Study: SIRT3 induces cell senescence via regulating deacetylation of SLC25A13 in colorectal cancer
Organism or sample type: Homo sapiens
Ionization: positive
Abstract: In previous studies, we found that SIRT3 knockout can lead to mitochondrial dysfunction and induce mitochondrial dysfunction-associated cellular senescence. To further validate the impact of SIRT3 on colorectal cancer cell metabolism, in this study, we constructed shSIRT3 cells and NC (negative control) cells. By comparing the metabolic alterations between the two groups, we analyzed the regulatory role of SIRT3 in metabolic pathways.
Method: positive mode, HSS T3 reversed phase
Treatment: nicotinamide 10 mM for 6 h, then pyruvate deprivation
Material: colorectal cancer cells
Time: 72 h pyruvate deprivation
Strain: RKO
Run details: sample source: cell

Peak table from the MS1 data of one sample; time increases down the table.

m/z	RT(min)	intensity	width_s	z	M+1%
274.0671	1.33	7.7e5	3	-	-
265.9554	1.33	6.7e5	5	-	-
813.9698	1.33	5.9e5	3	-	-
104.0706	1.34	4.1e6	4	-	-
210.1327	1.34	2.3e6	3	-	-
189.1338	1.34	2.3e6	3	-	-
551.8984	1.34	2.2e6	4	-	-
600.9740	1.34	1.9e6	3	-	-
305.9739	1.34	1.7e6	3	-	-
391.9217	1.34	1.7e6	5	-	-
269.0383	1.34	1.7e6	5	-	-
387.9760	1.34	1.6e6	4	-	-
349.9372	1.34	1.6e6	5	-	-
622.9555	1.34	1.5e6	3	-	-
447.9136	1.34	1.4e6	3	-	-
644.9372	1.34	1.3e6	4	-	-
529.9164	1.34	1.3e6	3	-	-
313.0277	1.34	1.1e6	8	-	-
291.0200	1.34	1.0e6	3	-	-
251.9788	1.34	9.8e5	5	-	-
425.9310	1.34	6.8e5	3	-	-
191.0309	1.34	5.9e5	6	-	-
104.0733	1.34	5.6e5	4	-	-
382.8637	1.36	3.5e6	5	-	-
453.9216	1.36	3.0e6	4	-	-
221.1849	1.36	2.8e6	3	-	-
212.0421	1.36	1.8e6	6	-	-
278.8794	1.36	1.6e6	6	-	-
233.0620	1.36	1.6e6	7	-	-
247.0565	1.36	1.5e6	3	-	-
573.8796	1.36	1.4e6	4	-	-
116.9945	1.36	1.2e6	6	-	-
219.0465	1.36	1.1e6	4	-	-
398.8375	1.36	1.0e6	4	-	-
469.8955	1.36	9.8e5	4	-	-
100.9884	1.36	9.4e5	5	-	-
234.0239	1.36	7.9e5	5	-	-
369.3496	1.36	7.0e5	71	-	-
449.8797	1.36	6.9e5	5	-	-
117.0908	1.36	6.6e5	8	-	-
125.0230	1.36	5.9e5	3	-	-
108.0113	1.36	5.8e5	6	-	-
402.9755	1.36	4.5e5	3	-	-
283.2616	1.36	4.5e5	6	-	-
140.0101	1.36	4.3e5	3	-	-
123.0550	1.37	3.6e6	6	-	-
324.0438	1.37	3.1e6	5	-	-
138.0676	1.37	2.4e6	4	-	-
283.0175	1.37	2.3e6	6	-	-
195.0019	1.37	1.9e6	8	-	-
240.9237	1.37	1.8e6	4	-	-
284.0514	1.37	1.5e6	4	-	-
94.0652	1.37	1.4e6	3	-	-
249.0704	1.37	1.4e6	3	-	-
100.0393	1.37	1.3e6	8	-	-
302.0618	1.37	1.3e6	5	-	-
346.0258	1.37	1.2e6	4	-	-
155.0096	1.37	1.1e6	3	-	-
196.9602	1.37	1.0e6	3	-	-
176.9916	1.37	1.0e6	4	-	-
173.0202	1.37	8.7e5	7	-	-
121.1220	1.37	8.1e5	5	-	-
323.0097	1.37	7.7e5	5	-	-
502.8216	1.37	6.9e5	4	-	-
360.8816	1.37	6.2e5	3	-	-
511.8800	1.37	5.8e5	3	-	-
255.0631	1.37	5.8e5	4	-	-
159.0410	1.37	5.1e5	3	-	-
91.0391	1.37	4.8e5	5	-	-
82.0735	1.37	4.4e5	9	-	-
465.9839	1.37	4.1e5	3	-	-
87.0806	1.38	2.2e6	7	-	-
320.8638	1.38	2.0e6	3	-	-
144.1012	1.38	1.8e6	4	-	-
258.8639	1.38	1.8e6	6	-	-
342.8456	1.38	1.4e6	3	-	-
284.8872	1.38	1.4e6	4	-	-
200.9057	1.38	1.2e6	6	-	-
216.9838	1.38	1.0e6	13	-	-
107.0491	1.38	1.0e6	8	-	-
253.0070	1.38	1.0e6	6	-	-
304.9992	1.38	9.9e5	6	-	-
83.0858	1.38	7.9e5	4	-	-
404.8453	1.38	7.7e5	3	-	-
112.9996	1.38	7.0e5	5	-	-
128.0419	1.38	5.7e5	6	-	-
274.8377	1.38	5.6e5	3	-	-
163.0593	1.38	5.0e5	8	-	-
357.0536	1.38	4.9e5	4	-	-
119.0848	1.38	4.6e5	13	-	-
335.0095	1.38	4.1e5	3	-	-
144.0470	1.40	4.7e6	6	-	-
260.0516	1.40	2.5e6	4	-	-
97.0284	1.40	1.4e6	6	-	-
260.8610	1.40	1.4e6	3	-	-
86.0966	1.40	1.3e6	4	-	-
364.0359	1.40	1.1e6	3	-	-
101.0233	1.40	7.4e5	7	-	-
296.8196	1.40	6.0e5	15	-	-
266.1078	1.40	5.7e5	4	-	-
309.1276	1.40	5.7e5	5	-	-
81.0450	1.40	4.4e5	8	-	-
127.0498	1.40	3.8e5	7	-	-
252.1064	1.41	4.7e6	3	-	-
274.0897	1.41	3.6e6	4	-	-
222.0960	1.41	3.6e6	5	-	-
200.0519	1.41	2.7e6	5	-	-
93.0547	1.41	2.4e6	5	-	-
365.1033	1.41	1.9e6	7	-	-
234.0960	1.41	1.8e6	4	-	-
302.0830	1.41	1.6e6	3	-	-
302.0361	1.41	1.5e6	5	-	-
452.0516	1.41	8.3e5	6	-	-
132.0698	1.43	5.0e6	3	-	-
138.0543	1.43	4.7e6	3	-	-
104.0705	1.43	4.6e6	4	-	-
132.0804	1.43	4.6e6	3	-	-
132.0268	1.43	4.5e6	3	-	-
186.0751	1.43	4.5e6	3	-	-
112.0503	1.43	4.2e6	3	-	-
144.0648	1.43	3.9e6	6	-	-
83.0606	1.43	3.2e6	4	-	-
132.0829	1.43	3.0e6	3	-	-
337.1585	1.43	2.6e6	3	-	-
292.1009	1.43	2.4e6	3	-	-
260.1955	1.43	2.3e6	6	-	-
130.0688	1.43	2.3e6	3	-	-
276.1176	1.43	2.2e6	3	-	-
426.9886	1.43	2.2e6	3	-	-
173.0912	1.43	1.7e6	3	-	-
126.0545	1.43	1.6e6	13	-	-
96.0445	1.43	1.5e6	14	-	-
262.0908	1.43	1.5e6	3	-	-
140.0812	1.43	1.3e6	5	-	-
257.0729	1.43	8.3e5	3	-	-
262.1019	1.43	8.2e5	4	-	-
277.0880	1.43	7.1e5	3	-	-
150.9971	1.43	5.7e5	5	-	-
160.0961	1.43	4.8e5	7	-	-
170.0318	1.44	4.8e6	3	-	-
369.0050	1.44	4.7e6	3	-	-
370.0500	1.44	4.5e6	3	-	-
346.0390	1.44	4.0e6	3	-	-
160.0338	1.44	3.7e6	4	-	-
132.1249	1.44	3.1e6	3	-	-
176.0398	1.44	3.0e6	3	-	-
217.0672	1.44	2.7e6	5	-	-
128.0702	1.44	2.6e6	5	-	-
282.1179	1.44	2.5e6	4	-	-
369.2475	1.44	2.3e6	3	-	-
668.0231	1.44	2.2e6	3	-	-
309.1359	1.44	2.1e6	3	-	-
150.0768	1.44	1.9e6	3	-	-
98.0601	1.44	1.6e6	5	-	-
141.0651	1.44	1.6e6	3	-	-
690.0044	1.44	1.5e6	3	-	-
269.0731	1.44	1.3e6	3	-	-
772.0066	1.44	1.2e6	3	-	-
234.9966	1.44	1.1e6	4	-	-
158.1168	1.44	1.1e6	4	-	-
160.0597	1.44	1.0e6	3	-	-
155.0612	1.44	8.4e5	3	-	-
408.0268	1.45	2.9e6	3	-	-
189.1225	1.45	1.8e6	3	-	-
731.9898	1.45	1.8e6	3	-	-
793.9881	1.45	1.6e6	3	-	-
184.0570	1.45	1.2e6	3	-	-
392.0320	1.45	1.1e6	3	-	-
368.0211	1.45	1.1e6	3	-	-
96.8416	1.45	9.3e5	5	-	-
154.0258	1.45	7.9e5	4	-	-
101.0032	1.47	2.5e6	16	-	-
320.9318	1.47	1.7e6	3	-	-
194.9658	1.47	1.3e6	4	-	-
298.9500	1.47	1.2e6	5	-	-
218.9187	1.47	7.3e5	5	-	-
258.9319	1.48	2.9e6	4	-	-
146.1645	1.48	2.6e6	12	-	-
202.1792	1.48	2.0e6	5	-	-
216.9217	1.48	2.0e6	8	-	-
223.0330	1.48	1.6e6	5	-	-
316.8903	1.48	1.1e6	4	-	-
211.0679	1.48	1.1e6	6	-	-
201.0513	1.48	1.0e6	3	-	-
260.9290	1.48	9.3e5	4	-	-
274.9057	1.48	8.6e5	4	-	-
216.9475	1.48	7.5e5	3	-	-
324.8065	1.48	7.2e5	6	-	-
158.9633	1.48	6.0e5	3	-	-
245.0150	1.48	5.8e5	3	-	-
434.8039	1.48	5.6e5	3	-	-
374.8485	1.48	5.4e5	3	-	-
376.8454	1.48	5.1e5	3	-	-
158.0134	1.48	4.9e5	6	-	-
90.9768	1.48	3.9e5	13	-	-
162.0494	1.50	4.6e6	4	-	-
206.8929	1.50	2.5e6	8	-	-
220.0077	1.50	1.5e6	3	-	-
241.1534	1.50	1.2e6	3	-	-
332.7487	1.50	7.1e5	7	-	-
215.1381	1.50	7.1e5	5	-	-
222.8667	1.50	6.7e5	6	-	-
322.8095	1.50	5.8e5	8	-	-
356.7749	1.50	5.5e5	9	-	-
224.8638	1.50	5.2e5	5	-	-
274.8376	1.50	5.0e5	9	-	-
112.9997	1.50	4.9e5	4	-	-
298.8166	1.50	4.8e5	12	-	-
504.6266	1.50	4.6e5	5	-	-
105.0729	1.50	3.7e5	16	-	-
470.6944	1.50	3.6e5	6	-	-
266.8483	1.50	3.5e5	6	-	-
378.7747	1.50	3.5e5	9	-	-
131.0100	1.50	3.0e5	6	-	-
314.7776	1.51	3.4e6	8	-	-
198.8612	1.51	2.6e6	10	-	-
372.7361	1.51	2.3e6	8	-	-
280.8458	1.51	2.2e6	15	-	-
272.7933	1.51	2.1e6	8	-	-
312.7806	1.51	2.1e6	7	-	-
430.6944	1.51	1.9e6	7	-	-
208.8899	1.51	1.8e6	10	-	-
432.6915	1.51	1.8e6	7	-	-
374.7331	1.51	1.8e6	7	-	-
370.7391	1.51	1.4e6	7	-	-
282.8428	1.51	1.4e6	19	-	-
456.7177	1.51	1.4e6	9	-	-
98.9188	1.51	1.1e6	17	-	-
434.6884	1.51	1.0e6	5	-	-
330.7516	1.51	1.0e6	7	-	-
376.7301	1.51	9.9e5	6	-	-
388.7098	1.51	9.5e5	8	-	-
492.6469	1.51	9.4e5	7	-	-
448.6655	1.51	9.3e5	6	-	-
398.7594	1.51	9.2e5	9	-	-
282.0075	1.51	8.6e5	4	-	-
238.8613	1.51	7.9e5	11	-	-
318.7718	1.51	7.6e5	6	-	-
260.8135	1.51	7.3e5	8	-	-
514.6763	1.51	7.3e5	8	-	-
458.7147	1.51	7.2e5	10	-	-
268.8927	1.51	6.9e5	11	-	-
112.8955	1.51	6.3e5	8	-	-
506.6238	1.51	6.3e5	6	-	-
606.5657	1.51	6.1e5	9	-	-
154.8797	1.51	6.1e5	15	-	-
328.7545	1.51	6.0e5	7	-	-
608.5631	1.51	5.8e5	6	-	-
219.0255	1.51	5.8e5	12	-	-
572.6341	1.51	5.5e5	7	-	-
342.7982	1.51	5.3e5	9	-	-
550.6046	1.51	5.2e5	6	-	-
516.6735	1.51	4.9e5	9	-	-
450.6623	1.51	4.9e5	6	-	-
326.8034	1.51	4.8e5	4	-	-
574.6310	1.51	4.8e5	7	-	-
156.0415	1.51	4.4e5	7	-	-
508.6209	1.51	4.4e5	6	-	-
622.5397	1.51	4.0e5	5	-	-
287.9373	1.51	3.7e5	9	-	-
436.6852	1.51	3.4e5	5	-	-
197.1000	1.51	3.4e5	13	-	-
240.8585	1.51	3.0e5	9	-	-
140.9029	1.52	3.7e6	11	-	-
258.8165	1.52	3.5e6	9	-	-
96.9218	1.52	3.4e6	11	-	-
222.8875	1.52	3.2e6	19	-	-
196.8642	1.52	2.9e6	10	-	-
316.7748	1.52	1.9e6	8	-	-
338.8041	1.52	1.5e6	9	-	-
270.7962	1.52	1.5e6	7	-	-
340.8012	1.52	1.3e6	10	-	-
488.6527	1.52	1.1e6	6	-	-
490.6498	1.52	1.1e6	7	-	-
274.7904	1.52	1.0e6	7	-	-
318.8193	1.52	1.0e6	11	-	-
390.7069	1.52	8.9e5	7	-	-
396.7622	1.52	8.8e5	9	-	-
200.8583	1.52	8.7e5	9	-	-
446.6683	1.52	8.6e5	6	-	-
376.7776	1.52	8.1e5	9	-	-
428.6975	1.52	8.0e5	7	-	-
148.9346	1.52	7.8e5	8	-	-
454.7205	1.52	7.5e5	9	-	-
548.6079	1.52	7.2e5	5	-	-
142.9000	1.52	6.7e5	8	-	-
546.6106	1.52	6.1e5	6	-	-
386.7127	1.52	5.9e5	7	-	-
212.8380	1.52	5.7e5	9	-	-
432.7388	1.52	5.4e5	9	-	-
252.9447	1.52	5.4e5	9	-	-
436.7330	1.52	5.1e5	9	-	-
374.7807	1.52	5.0e5	10	-	-
354.7780	1.52	4.9e5	9	-	-
400.7563	1.52	4.9e5	7	-	-
604.5683	1.52	4.8e5	5	-	-
191.0758	1.52	4.4e5	10	-	-
214.8350	1.52	4.1e5	9	-	-
444.6711	1.52	3.9e5	4	-	-
780.4403	1.52	3.9e5	3	-	-
332.7961	1.52	3.9e5	10	-	-
156.8768	1.52	3.9e5	15	-	-
392.7038	1.52	3.8e5	6	-	-
334.7931	1.52	3.8e5	9	-	-
132.9867	1.52	3.7e5	4	-	-
566.5786	1.52	3.7e5	3	-	-
248.1479	1.52	3.6e5	4	-	-
486.6554	1.52	3.5e5	5	-	-
310.9030	1.52	3.4e5	4	-	-
412.7362	1.52	3.4e5	9	-	-
214.0133	1.54	2.3e6	4	-	-
146.0264	1.54	1.9e6	4	-	-
230.9630	1.54	1.1e6	9	-	-
316.8222	1.54	1.0e6	12	-	-
701.0831	1.54	8.2e5	7	-	-
434.7360	1.54	6.9e5	10	-	-
273.9605	1.54	4.6e5	13	-	-
329.9217	1.54	4.4e5	14	-	-
229.9791	1.54	3.5e5	14	-	-
346.0256	1.54	3.5e5	6	-	-
128.0189	1.54	3.2e5	7	-	-
208.9812	1.55	1.6e6	12	-	-
110.0711	1.55	8.2e5	13	-	-
207.9712	1.55	7.5e5	12	-	-
182.0414	1.55	6.1e5	4	-	-
233.1120	1.55	5.6e5	9	-	-
285.9157	1.55	3.7e5	8	-	-
474.6890	1.55	3.2e5	6	-	-
613.1560	1.57	4.9e6	9	1	25
635.1378	1.57	3.3e6	10	1	25
657.1196	1.57	2.2e6	9	1	28
308.0802	1.57	1.7e6	10	2	30
150.0131	1.57	9.9e5	13	-	-
259.1121	1.57	6.4e5	17	-	-
185.0411	1.57	5.3e5	18	-	-
104.1105	1.57	3.7e5	10	-	-
331.9188	1.57	3.5e5	10	-	-
105.0032	1.57	3.5e5	22	-	-
203.0516	1.58	4.7e6	17	1	7
156.0761	1.58	3.1e6	12	-	-
679.1012	1.58	1.6e6	9	1	23
185.9894	1.58	1.3e6	15	-	-
320.8638	1.58	1.2e6	17	-	-
133.0603	1.58	9.2e5	20	-	-
143.9874	1.58	7.8e5	15	-	-
400.8038	1.58	3.9e5	14	-	-
378.8222	1.58	3.1e5	10	-	-
106.0262	1.58	3.1e5	4	-	-
374.0345	1.60	3.2e6	10	1	11
164.0075	1.60	1.9e6	19	-	-
260.8610	1.60	1.1e6	13	-	-
185.0315	1.60	9.6e5	15	-	-
128.0314	1.60	7.8e5	16	-	-
156.0260	1.60	7.1e5	20	-	-
296.0644	1.60	4.7e5	10	-	-
436.7803	1.60	4.6e5	8	-	-
518.7178	1.60	4.1e5	10	-	-
433.9900	1.60	3.9e5	7	-	-
126.0545	1.61	1.4e6	5	-	-
206.0543	1.61	9.9e5	21	-	-
346.0458	1.61	9.7e5	13	-	-
284.8873	1.61	7.1e5	19	-	-
178.0078	1.61	6.8e5	18	-	-
391.9215	1.61	4.8e5	15	-	-
322.8608	1.61	4.5e5	18	-	-
310.9975	1.61	4.3e5	13	-	-
489.9517	1.61	4.0e5	9	-	-
248.9976	1.61	3.7e5	12	-	-
551.9518	1.61	3.4e5	7	-	-
352.0531	1.62	4.8e6	16	1	11
191.0394	1.62	2.9e6	18	-	-
190.0116	1.62	2.3e6	46	-	-
280.0906	1.62	1.5e6	19	-	-
155.0420	1.62	1.2e6	15	-	-
493.9934	1.62	9.6e5	10	-	-
472.0116	1.62	9.5e5	16	-	-
431.9934	1.62	8.5e5	10	-	-
169.9850	1.62	7.5e5	20	-	-
177.0238	1.62	6.7e5	15	-	-
238.0438	1.62	6.5e5	17	-	-
171.0449	1.62	5.7e5	21	-	-
368.0271	1.62	5.4e5	9	-	-
390.0088	1.62	4.6e5	10	-	-
263.1224	1.62	3.9e5	18	-	-
207.0133	1.62	3.9e5	12	-	-
163.9759	1.62	3.7e5	11	-	-
260.0257	1.62	3.6e5	16	-	-
169.0576	1.64	4.8e6	19	-	-
164.0286	1.64	2.3e6	16	-	-
333.9633	1.64	1.1e6	16	-	-
283.9868	1.64	4.3e5	16	-	-
453.9214	1.64	3.9e5	10	-	-
297.9659	1.64	3.3e5	9	-	-
91.0586	1.64	3.0e5	9	-	-
360.0452	1.65	9.5e5	16	-	-
172.9762	1.65	6.4e5	18	-	-
148.0032	1.65	5.7e5	19	-	-
305.9474	1.65	5.1e5	14	-	-
119.0852	1.65	3.8e5	13	-	-
221.9869	1.65	3.1e5	11	-	-
